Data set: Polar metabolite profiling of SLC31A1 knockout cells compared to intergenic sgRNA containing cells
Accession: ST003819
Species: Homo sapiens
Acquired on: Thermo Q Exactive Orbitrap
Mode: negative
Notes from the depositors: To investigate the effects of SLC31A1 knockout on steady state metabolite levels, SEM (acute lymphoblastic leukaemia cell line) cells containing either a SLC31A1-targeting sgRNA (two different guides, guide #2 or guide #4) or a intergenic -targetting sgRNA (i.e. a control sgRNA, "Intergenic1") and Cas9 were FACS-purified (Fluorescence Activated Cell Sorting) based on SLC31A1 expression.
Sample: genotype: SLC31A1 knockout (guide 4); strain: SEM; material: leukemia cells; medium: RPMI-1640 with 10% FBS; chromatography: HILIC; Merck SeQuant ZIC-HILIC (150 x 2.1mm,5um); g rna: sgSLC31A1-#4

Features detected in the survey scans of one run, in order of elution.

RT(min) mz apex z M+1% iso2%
5.63 176.056 2.9e5 - - -
5.65 307.129 5.3e5 - - -
5.65 179.995 5.2e5 - - -
5.65 169.008 3.9e5 - - -
5.65 233.977 3.5e5 - - -
5.67 197.977 4.9e5 - - -
5.69 245.030 1.2e6 - - -
5.69 395.941 9.6e5 - - -
5.69 154.003 9.4e5 - - -
5.69 336.065 7.6e5 - - -
5.69 315.036 7.1e5 - - -
5.69 396.179 5.0e5 - - -
5.69 198.041 4.7e5 - - -
5.69 116.035 4.5e5 - - -
5.69 395.762 4.3e5 - - -
5.69 127.015 4.2e5 - - -
5.71 112.040 5.9e5 - - -
5.71 168.030 5.5e5 - - -
5.73 395.182 1.8e6 - - -
5.73 174.002 4.0e5 - - -
5.73 95.980 3.9e5 - - -
5.73 213.987 3.1e5 - - -
5.75 153.946 4.6e5 - - -
5.75 187.042 3.6e5 - - -
5.75 229.035 3.0e5 - - -
5.75 127.004 2.7e5 - - -
5.77 395.167 1.8e6 - - -
5.80 258.089 6.6e5 - - -
5.80 108.003 6.5e5 - - -
5.80 136.994 6.4e5 - - -
5.80 317.052 4.8e5 - - -
5.80 306.841 4.3e5 - - -
5.80 154.051 3.4e5 - - -
5.82 566.978 1.4e6 - - -
5.82 153.993 1.1e6 - - -
5.82 274.000 5.6e5 - - -
5.82 104.035 4.4e5 - - -
5.82 165.019 4.1e5 - - -
5.84 394.750 1.6e6 1 24 -
5.84 182.995 4.7e5 - - -
